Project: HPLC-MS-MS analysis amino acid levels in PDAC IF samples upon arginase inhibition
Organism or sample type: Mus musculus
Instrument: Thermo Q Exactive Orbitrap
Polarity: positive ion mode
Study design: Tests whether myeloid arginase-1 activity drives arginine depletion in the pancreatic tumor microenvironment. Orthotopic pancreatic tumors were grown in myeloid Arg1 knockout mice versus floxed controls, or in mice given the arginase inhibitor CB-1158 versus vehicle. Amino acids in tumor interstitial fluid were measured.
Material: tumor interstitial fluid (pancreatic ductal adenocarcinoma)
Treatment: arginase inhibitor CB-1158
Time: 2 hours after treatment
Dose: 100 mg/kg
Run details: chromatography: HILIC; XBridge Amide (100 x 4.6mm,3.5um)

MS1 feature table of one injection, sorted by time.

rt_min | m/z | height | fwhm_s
10.21 | 134.0687 | 2.9e5 | 10
10.21 | 249.0450 | 2.2e5 | 41
10.21 | 324.9069 | 2.1e5 | 16
10.21 | 286.9515 | 2.1e5 | 19
10.21 | 329.9668 | 2.0e5 | 13
10.21 | 272.9567 | 2.0e5 | 9
10.21 | 284.8884 | 1.9e5 | 17
10.21 | 224.9508 | 1.7e5 | 26
10.21 | 187.0696 | 1.4e5 | 19
10.21 | 392.9155 | 1.4e5 | 10
10.21 | 349.9958 | 1.3e5 | 13
10.21 | 227.0163 | 1.3e5 | 16
10.21 | 107.9667 | 1.1e5 | 26
10.21 | 204.9403 | 1.0e5 | 14
10.21 | 387.9510 | 9.8e4 | 13
10.21 | 455.9599 | 9.6e4 | 10
10.21 | 178.9248 | 9.4e4 | 27
10.21 | 366.8912 | 9.1e4 | 10
10.21 | 216.9844 | 9.0e4 | 14
10.21 | 270.9119 | 8.6e4 | 10
10.21 | 351.9748 | 8.5e4 | 11
10.21 | 344.9096 | 7.9e4 | 14
10.21 | 329.0065 | 7.8e4 | 23
10.21 | 348.9251 | 7.5e4 | 12
10.21 | 67.0417 | 7.4e4 | 16
10.21 | 123.9713 | 7.0e4 | 23
10.21 | 171.0212 | 5.2e4 | 9
10.24 | 296.0654 | 6.3e5 | 6
10.24 | 344.9840 | 5.6e5 | 54
10.24 | 280.0912 | 5.5e5 | 6
10.24 | 126.1024 | 4.6e5 | 12
10.24 | 82.9448 | 4.1e5 | 70
10.24 | 75.0570 | 3.1e5 | 24
10.24 | 266.9226 | 2.4e5 | 14
10.24 | 362.0943 | 2.1e5 | 6
10.24 | 262.9066 | 2.1e5 | 20
10.24 | 316.9201 | 1.7e5 | 13
10.24 | 156.0418 | 1.4e5 | 10
10.24 | 200.0679 | 1.3e5 | 7
10.24 | 265.1112 | 1.2e5 | 10
10.24 | 378.0679 | 1.1e5 | 9
10.24 | 250.1774 | 9.8e4 | 7
10.24 | 218.9170 | 9.8e4 | 19
10.24 | 74.0785 | 7.8e4 | 63
10.24 | 120.9402 | 6.6e4 | 16
10.24 | 178.0586 | 6.5e4 | 16
10.24 | 406.9099 | 6.2e4 | 7
10.24 | 378.9204 | 5.9e4 | 7
10.24 | 160.9584 | 5.2e4 | 23
10.26 | 262.9812 | 7.4e5 | 31
10.26 | 180.9037 | 4.5e5 | 32
10.26 | 180.9782 | 2.6e5 | 67
10.26 | 305.9485 | 2.4e5 | 21
10.26 | 226.9300 | 2.2e5 | 17
10.26 | 122.9453 | 2.1e5 | 34
10.26 | 146.9253 | 2.0e5 | 19
10.26 | 186.9120 | 1.8e5 | 20
10.26 | 234.9173 | 1.7e5 | 15
10.26 | 241.0308 | 1.6e5 | 31
10.26 | 258.9355 | 1.3e5 | 19
10.26 | 360.9575 | 1.1e5 | 29
10.26 | 310.9121 | 1.0e5 | 13
10.26 | 124.9373 | 9.6e4 | 21
10.26 | 226.9040 | 9.4e4 | 17
10.26 | 250.8913 | 8.7e4 | 13
10.26 | 332.8938 | 8.1e4 | 12
10.26 | 296.9174 | 7.1e4 | 15
10.26 | 206.0272 | 6.9e4 | 33
10.26 | 327.9301 | 6.3e4 | 15
10.26 | 222.8883 | 6.1e4 | 18
10.26 | 242.8780 | 5.8e4 | 16
10.26 | 245.1145 | 5.8e4 | 30
10.26 | 270.8942 | 5.7e4 | 13
10.26 | 244.8702 | 4.9e4 | 13
10.26 | 99.0552 | 4.9e4 | 117
10.26 | 243.0261 | 3.6e4 | 22
10.28 | 168.9458 | 2.3e5 | 16
10.28 | 247.9644 | 1.5e5 | 17
10.28 | 265.9305 | 8.7e4 | 19
10.28 | 261.0365 | 5.4e4 | 22
10.28 | 318.8995 | 3.7e4 | 7
10.31 | 113.0837 | 1.2e5 | 9
10.31 | 64.0177 | 1.1e5 | 10
10.31 | 313.9357 | 5.6e4 | 15
10.31 | 248.9120 | 3.8e4 | 6
10.31 | 242.9042 | 3.5e4 | 16
10.33 | 205.0346 | 6.9e5 | 31
10.33 | 95.0602 | 5.0e5 | 31
10.33 | 204.2260 | 3.4e5 | 13
10.33 | 211.2728 | 3.0e5 | 15
10.33 | 427.0941 | 1.3e5 | 12
10.33 | 153.0631 | 9.2e4 | 25
10.33 | 302.9733 | 9.2e4 | 21
10.33 | 80.9537 | 6.8e4 | 34
10.33 | 142.0201 | 6.4e4 | 7
10.33 | 139.0865 | 5.2e4 | 105
10.33 | 343.9786 | 4.9e4 | 21
10.33 | 247.2399 | 4.7e4 | 10
10.33 | 220.8962 | 4.3e4 | 18
10.33 | 260.8440 | 4.1e4 | 15
